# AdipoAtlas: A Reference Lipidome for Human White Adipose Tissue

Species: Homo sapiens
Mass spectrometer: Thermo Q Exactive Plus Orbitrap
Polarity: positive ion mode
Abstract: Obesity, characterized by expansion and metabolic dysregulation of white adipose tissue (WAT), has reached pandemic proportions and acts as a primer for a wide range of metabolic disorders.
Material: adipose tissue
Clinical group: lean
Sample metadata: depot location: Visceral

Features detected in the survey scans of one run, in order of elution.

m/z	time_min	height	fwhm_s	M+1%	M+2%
791.558	6.55	3.6e5	5	118	-
201.997	6.55	2.2e5	11	-	-
491.793	6.55	2.2e5	5	-	-
758.606	6.56	1.2e6	5	-	-
801.656	6.56	2.3e5	8	-	-
578.055	6.56	2.2e5	7	-	-
398.762	6.57	1.3e6	12	59	-
779.053	6.57	8.3e5	5	61	-
1160.341	6.57	4.1e5	4	-	-
777.543	6.57	3.9e5	7	-	-
748.575	6.57	3.5e5	4	-	-
856.538	6.57	3.5e5	9	-	-
1150.355	6.57	3.4e5	6	107	-
554.036	6.57	3.4e5	4	-	-
515.341	6.57	2.9e5	11	-	-
1172.857	6.57	2.2e5	5	86	-
489.315	6.57	8.9e5	6	40	-
761.626	6.57	4.9e5	4	-	-
789.545	6.57	2.9e5	5	-	-
778.575	6.58	4.4e5	5	114	-
770.569	6.59	2.3e6	11	60	-
797.528	6.59	1.4e6	8	-	-
783.069	6.59	1.1e6	7	-	-
768.090	6.59	7.0e5	6	57	-
1150.859	6.59	6.1e5	4	-	-
781.051	6.59	5.8e5	5	-	-
784.571	6.60	2.2e6	2	-	-
778.551	6.60	8.6e5	5	-	-
190.144	6.60	8.3e5	6	-	-
791.569	6.60	8.2e5	6	-	-
779.557	6.60	8.2e5	6	61	-
763.492	6.60	8.0e5	21	91	-
770.062	6.60	7.6e5	6	-	-
544.357	6.60	7.4e5	17	-	-
759.537	6.60	7.0e5	7	-	-
189.640	6.60	6.4e5	8	-	-
1160.843	6.60	4.7e5	5	126	-
767.082	6.60	4.5e5	4	-	-
396.284	6.60	4.0e5	12	-	-
1149.851	6.60	3.7e5	6	-	-
802.668	6.60	3.7e5	6	-	-
1155.859	6.60	2.8e5	5	-	-
1159.374	6.60	2.5e5	4	-	-
1158.336	6.60	2.2e5	5	99	-
184.073	6.61	2.3e6	13	-	-
774.638	6.61	1.9e6	7	47	-
399.770	6.61	1.5e6	9	44	-
768.552	6.61	1.5e6	8	-	-
704.559	6.61	7.2e5	5	-	-
778.074	6.61	5.5e5	5	-	-
776.073	6.61	4.8e5	3	59	-
766.536	6.61	4.5e5	5	-	-
800.653	6.61	4.3e5	8	-	-
189.891	6.61	3.8e5	7	-	-
858.553	6.61	3.8e5	8	-	-
509.804	6.61	3.2e5	10	58	-
190.395	6.61	3.2e5	8	-	-
751.600	6.61	3.0e5	4	-	-
712.525	6.61	2.9e5	6	-	-
690.544	6.62	1.8e6	7	-	-
452.278	6.62	5.4e5	16	-	-
768.046	6.62	2.8e5	3	-	-
771.514	6.62	2.2e5	6	-	-
396.786	6.63	3.2e5	2	-	-
784.075	6.63	2.4e5	4	-	-
775.066	6.63	3.1e5	5	-	-
705.562	6.63	2.6e5	8	-	-
757.626	6.63	2.6e5	7	-	-
753.568	6.63	2.4e5	5	-	-
1148.341	6.63	2.3e5	8	-	-
731.542	6.64	2.3e6	7	-	-
748.613	6.64	1.4e6	4	-	-
769.558	6.64	1.0e6	12	-	-
691.546	6.64	8.1e5	6	30	-
776.616	6.64	3.6e5	6	73	-
752.520	6.65	6.5e5	5	64	-
770.509	6.65	6.4e5	5	-	-
758.063	6.66	6.4e5	6	72	-
755.083	6.66	3.1e5	4	105	-
407.275	6.66	2.9e5	5	-	-
1138.354	6.66	2.9e5	4	-	-
1135.332	6.66	2.7e5	7	-	-
386.256	6.66	2.7e5	7	-	-
1148.843	6.66	2.1e5	5	115	-
765.543	6.67	6.4e5	3	65	-
757.054	6.67	5.4e5	5	-	-
545.026	6.67	4.2e5	17	-	-
731.578	6.67	2.7e5	3	-	-
215.096	6.67	2.5e5	6	-	-
836.539	6.67	2.2e5	4	-	-
766.572	6.68	2.2e6	6	46	-
718.539	6.68	1.7e6	5	45	-
772.525	6.68	1.6e6	5	60	13
807.519	6.68	1.0e6	13	98	-
531.325	6.68	1.0e6	7	45	-
732.589	6.68	8.9e5	7	42	-
769.053	6.68	6.8e5	5	-	-
183.640	6.68	5.0e5	5	-	-
746.062	6.68	3.7e5	5	-	-
763.068	6.68	3.1e5	3	49	-
